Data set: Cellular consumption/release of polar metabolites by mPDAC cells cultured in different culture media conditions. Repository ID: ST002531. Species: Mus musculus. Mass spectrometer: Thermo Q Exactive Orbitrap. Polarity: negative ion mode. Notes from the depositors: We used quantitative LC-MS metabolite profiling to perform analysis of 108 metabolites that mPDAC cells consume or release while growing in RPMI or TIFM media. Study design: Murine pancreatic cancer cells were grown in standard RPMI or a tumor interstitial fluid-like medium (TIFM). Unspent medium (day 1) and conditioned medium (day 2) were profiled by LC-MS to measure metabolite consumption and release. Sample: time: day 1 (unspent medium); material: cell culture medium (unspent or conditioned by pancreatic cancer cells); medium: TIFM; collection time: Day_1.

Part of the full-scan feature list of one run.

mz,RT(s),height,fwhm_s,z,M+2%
94.994,563,3.3e4,8,-,-
130.847,563,2.3e4,9,-,-
171.068,563,2.2e4,6,-,-
155.060,564,6.2e4,12,-,-
214.077,564,5.7e4,12,-,-
309.134,564,5.5e4,7,-,-
192.038,564,3.4e4,25,-,-
152.011,564,2.9e4,13,-,-
94.969,564,2.7e4,21,-,-
109.795,564,2.4e4,24,-,-
284.065,565,7.8e4,32,-,-
423.984,565,6.1e4,8,-,-
137.037,565,4.2e4,13,-,-
128.998,565,3.1e4,7,-,-
188.441,565,2.9e4,6,-,-
72.010,565,2.5e4,8,-,-
113.028,565,1.9e4,5,-,-
188.023,566,8.9e4,8,-,-
436.163,566,5.4e4,13,-,-
94.992,566,4.8e4,14,-,-
302.130,566,4.7e4,21,-,-
80.966,566,3.9e4,19,-,-
346.169,566,3.7e4,8,-,-
292.075,567,1.5e5,13,-,-
304.137,567,1.1e5,13,-,-
326.126,567,7.7e4,13,-,-
159.080,567,5.8e4,18,-,-
282.094,567,5.2e4,12,-,-
230.022,567,4.9e4,12,-,-
113.028,567,3.1e4,5,-,-
176.458,567,2.7e4,8,-,-
81.046,567,2.4e4,9,-,-
160.564,567,2.2e4,7,-,-
197.024,569,1.5e5,14,-,-
226.050,569,6.6e4,13,-,-
242.082,569,5.4e4,11,-,-
294.072,569,5.2e4,11,-,-
187.063,569,3.2e4,31,-,-
135.046,569,3.1e4,31,-,-
298.156,569,3.0e4,8,-,-
89.038,569,2.5e4,6,-,-
74.222,569,2.3e4,13,-,-
99.009,569,2.3e4,20,-,-
119.947,569,2.1e4,34,-,-
387.168,570,2.1e5,12,1,-
256.098,570,9.9e4,13,-,-
134.037,570,7.7e4,12,-,-
166.995,570,3.9e4,38,-,-
649.310,570,3.9e4,7,-,-
141.648,570,2.3e4,11,-,-
88.799,570,2.1e4,7,-,-
865.161,571,4.1e4,13,-,-
375.133,571,2.8e4,12,-,-
197.097,571,2.8e4,12,-,-
117.436,571,2.3e4,26,-,-
179.924,571,2.2e4,19,-,-
166.040,572,2.0e5,13,-,-
131.060,572,1.9e5,13,-,-
152.045,572,1.7e5,15,-,-
392.204,572,1.5e5,11,-,-
297.111,572,7.8e4,14,-,-
125.002,572,7.1e4,9,-,-
78.960,572,2.9e4,7,-,-
690.323,572,2.7e4,7,-,-
102.876,572,2.3e4,13,-,-
329.089,572,2.3e4,18,-,-
74.216,572,2.2e4,8,-,-
261.134,573,2.4e5,11,-,-
372.133,573,1.8e5,20,-,-
268.097,573,1.3e5,11,-,-
214.046,573,8.6e4,8,-,-
138.972,573,8.4e4,31,-,-
168.037,573,6.9e4,13,-,-
637.994,573,6.7e4,15,-,-
144.039,573,6.0e4,16,-,-
523.372,573,4.8e4,27,-,-
698.306,573,4.0e4,12,-,-
216.295,573,3.7e4,44,-,-
469.732,573,3.3e4,19,-,-
143.073,573,3.0e4,20,-,-
122.026,573,3.0e4,13,-,-
187.044,573,2.6e4,14,-,-
115.962,573,2.6e4,13,-,-
113.226,573,2.3e4,14,-,-
74.207,573,1.9e4,25,-,-
316.148,575,1.3e5,16,-,-
130.068,575,1.3e5,12,-,-
654.346,575,6.5e4,12,-,-
130.052,575,6.4e4,20,-,-
676.329,575,4.3e4,7,-,-
159.441,575,4.2e4,18,-,-
785.419,575,4.0e4,9,-,-
703.340,575,3.7e4,7,-,-
121.884,575,2.5e4,21,-,-
131.860,575,2.3e4,6,-,-
87.592,575,2.1e4,7,-,-
423.937,576,1.1e5,4,-,-
141.992,576,9.7e4,14,-,-
139.986,576,8.3e4,14,-,-
545.256,576,5.6e4,12,-,-
165.042,576,5.2e4,11,-,-
379.149,576,4.5e4,24,-,-
523.274,576,4.4e4,11,-,-
125.901,576,4.2e4,32,-,-
215.052,576,4.0e4,7,-,-
127.898,576,3.3e4,14,-,-
116.036,576,3.0e4,22,-,-
191.021,576,2.9e4,12,-,-
217.002,576,2.8e4,9,-,-
115.973,576,2.7e4,11,-,-
157.052,576,2.6e4,14,-,-
108.137,576,2.6e4,15,-,-
301.906,576,2.4e4,7,-,-
190.019,576,2.3e4,9,-,-
78.090,576,2.3e4,14,-,-
411.395,576,2.1e4,6,-,-
268.106,577,1.5e5,12,-,-
88.038,577,1.1e5,6,-,-
88.049,577,8.7e4,6,-,-
120.039,577,8.2e4,24,-,-
215.006,577,6.9e4,12,-,-
88.048,577,6.4e4,15,-,-
239.025,577,6.3e4,19,-,-
195.081,577,6.2e4,8,-,-
637.976,577,6.0e4,13,-,-
130.079,577,5.3e4,6,-,-
130.049,577,4.3e4,11,-,-
358.109,577,3.9e4,8,-,-
271.327,577,3.2e4,7,-,-
464.158,577,2.9e4,8,-,-
201.636,577,2.7e4,14,-,-
272.089,577,2.4e4,12,-,-
111.491,577,2.4e4,9,-,-
463.097,578,1.6e5,19,1,-
181.062,578,9.5e4,16,-,-
276.104,578,9.1e4,14,-,-
332.111,578,6.0e4,13,-,-
572.269,578,4.5e4,11,-,-
211.074,578,3.9e4,28,-,-
244.966,578,3.9e4,57,-,-
142.997,578,3.5e4,11,-,-
97.030,578,2.6e4,25,-,-
158.589,578,2.1e4,14,-,-
87.009,579,1.7e5,32,-,-
90.019,579,3.6e4,35,-,-
215.073,579,3.6e4,12,-,-
85.196,579,3.2e4,12,-,-
264.922,579,2.7e4,18,-,-
73.602,579,2.1e4,15,-,-
98.783,579,1.9e4,9,-,-
123.049,580,2.0e5,19,-,-
248.074,580,1.1e5,19,-,-
125.025,580,1.0e5,24,-,-
204.058,580,7.9e4,33,-,-
215.017,580,6.0e4,9,-,-
217.021,580,5.3e4,5,-,-
75.009,580,5.3e4,38,-,-
552.195,580,4.6e4,12,-,-
83.014,580,4.5e4,29,-,-
668.031,580,4.2e4,14,-,-
92.471,580,3.2e4,20,-,-
189.079,580,3.2e4,29,-,-
98.811,580,2.9e4,14,-,-
463.855,580,2.8e4,9,-,-
99.010,580,2.7e4,8,-,-
115.969,580,2.6e4,12,-,-
365.143,582,2.6e5,13,-,-
361.010,582,2.3e5,15,1,-
85.030,582,2.2e5,28,-,-
553.193,582,1.4e5,14,-,-
194.048,582,1.3e5,13,-,-
74.024,582,1.2e5,16,-,-
546.176,582,1.0e5,8,-,-
445.086,582,7.7e4,9,-,-
360.014,582,6.6e4,12,-,-
295.010,582,6.0e4,14,-,-
212.067,582,5.9e4,8,-,-
462.101,582,4.4e4,22,-,-
284.035,582,4.0e4,8,-,-
385.119,582,4.0e4,14,-,-
275.121,582,3.7e4,13,-,-
257.035,582,3.6e4,13,-,-
469.117,582,3.6e4,13,-,-
347.062,582,3.5e4,16,-,-
381.104,582,3.4e4,6,-,-
555.160,582,3.3e4,11,-,-
119.987,582,2.9e4,9,-,-
100.032,582,2.7e4,9,-,-
136.053,583,7.2e4,32,-,-
417.191,583,6.4e4,15,-,-
209.936,583,5.8e4,12,-,-
184.075,583,4.8e4,21,-,-
278.984,583,3.6e4,8,-,-
159.501,583,3.2e4,14,-,-
95.986,583,3.0e4,15,-,-
687.960,583,2.4e4,9,-,-
88.799,583,2.0e4,16,-,-
288.078,584,1.4e5,8,-,-
222.064,584,1.1e5,24,-,-
141.018,584,1.0e5,13,-,-
